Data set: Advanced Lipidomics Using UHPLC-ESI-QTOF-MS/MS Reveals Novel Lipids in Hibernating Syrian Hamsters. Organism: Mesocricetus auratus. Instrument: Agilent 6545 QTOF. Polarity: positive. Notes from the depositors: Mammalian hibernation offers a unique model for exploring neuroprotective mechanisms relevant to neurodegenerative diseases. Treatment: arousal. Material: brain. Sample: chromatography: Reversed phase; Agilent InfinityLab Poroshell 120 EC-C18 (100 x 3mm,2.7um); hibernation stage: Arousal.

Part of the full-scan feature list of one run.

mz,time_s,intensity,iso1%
520.483,305,7.2e2,-
127.074,305,5.3e2,-
409.328,306,2.4e3,36
163.968,306,1.1e3,-
155.154,306,9.4e2,-
464.430,307,1.6e3,36
433.331,307,9.5e2,-
926.247,307,9.0e2,-
967.274,307,7.9e2,96
425.303,307,6.5e2,-
928.248,307,5.4e2,-
178.122,308,1.1e3,-
178.133,308,7.2e2,-
491.384,309,8.3e2,-
762.179,309,7.0e2,-
240.154,309,6.0e2,-
435.343,309,5.5e2,-
184.073,310,5.7e2,-
160.973,311,6.0e2,-
776.576,312,9.9e2,43
792.574,312,7.7e2,-
488.394,313,1.3e3,41
202.216,313,8.1e2,-
521.431,313,6.7e2,-
192.138,313,6.7e2,-
111.044,313,5.6e2,-
213.009,314,1.4e3,-
461.430,314,1.2e3,-
420.404,314,9.3e2,-
171.152,314,6.6e2,-
170.998,315,8.6e2,-
424.426,316,2.4e3,34
366.373,317,2.6e3,28
154.141,317,5.4e2,-
238.144,317,5.3e2,-
903.496,319,5.5e2,-
880.512,320,2.9e3,73
298.347,320,1.2e3,-
924.475,320,5.4e2,-
520.484,322,9.8e2,-
973.472,322,9.2e2,79
902.493,322,7.6e2,-
508.483,322,7.2e2,-
984.459,322,6.9e2,106
962.482,323,1.1e3,79
171.155,323,8.2e2,-
940.497,323,6.5e2,101
951.490,323,6.3e2,79
179.119,323,5.9e2,-
440.358,323,5.9e2,-
123.117,323,5.8e2,-
272.945,323,5.2e2,-
919.493,326,2.1e3,97
631.482,326,1.0e3,-
1544.866,326,7.7e2,67
366.139,326,7.6e2,-
476.446,326,6.9e2,-
534.499,327,2.3e3,41
930.484,327,1.6e3,117
1004.457,327,6.6e2,82
815.213,328,5.7e2,-
166.086,328,5.5e2,-
144.102,328,5.3e2,-
711.494,329,7.5e2,-
246.928,329,5.5e2,-
657.498,330,1.4e3,-
856.512,330,8.3e2,58
168.148,330,6.4e2,-
952.467,331,4.7e3,112
974.449,331,1.9e3,116
921.481,331,5.3e2,-
273.185,331,5.3e2,-
1181.750,332,4.6e3,67
963.457,332,4.4e3,90
1203.732,332,4.2e3,60
1057.430,332,1.8e3,80
728.602,332,1.2e3,49
1046.439,332,1.0e3,94
292.103,332,7.7e2,-
1151.403,332,6.4e2,107
318.278,332,6.2e2,-
1384.831,332,6.0e2,76
274.092,332,5.8e2,-
1163.741,332,5.6e2,-
126.127,333,6.3e2,-
469.435,333,5.4e2,-
686.182,334,3.2e3,53
700.569,335,9.9e2,-
172.097,335,6.8e2,-
742.578,335,5.9e2,-
421.357,335,5.4e2,-
509.430,336,1.8e3,42
493.416,336,5.6e2,-
714.587,338,7.3e2,-
623.503,339,9.7e2,53
469.328,339,9.6e2,-
626.215,339,6.9e2,-
812.543,339,6.7e2,-
627.217,339,5.9e2,-
505.396,340,4.7e3,-
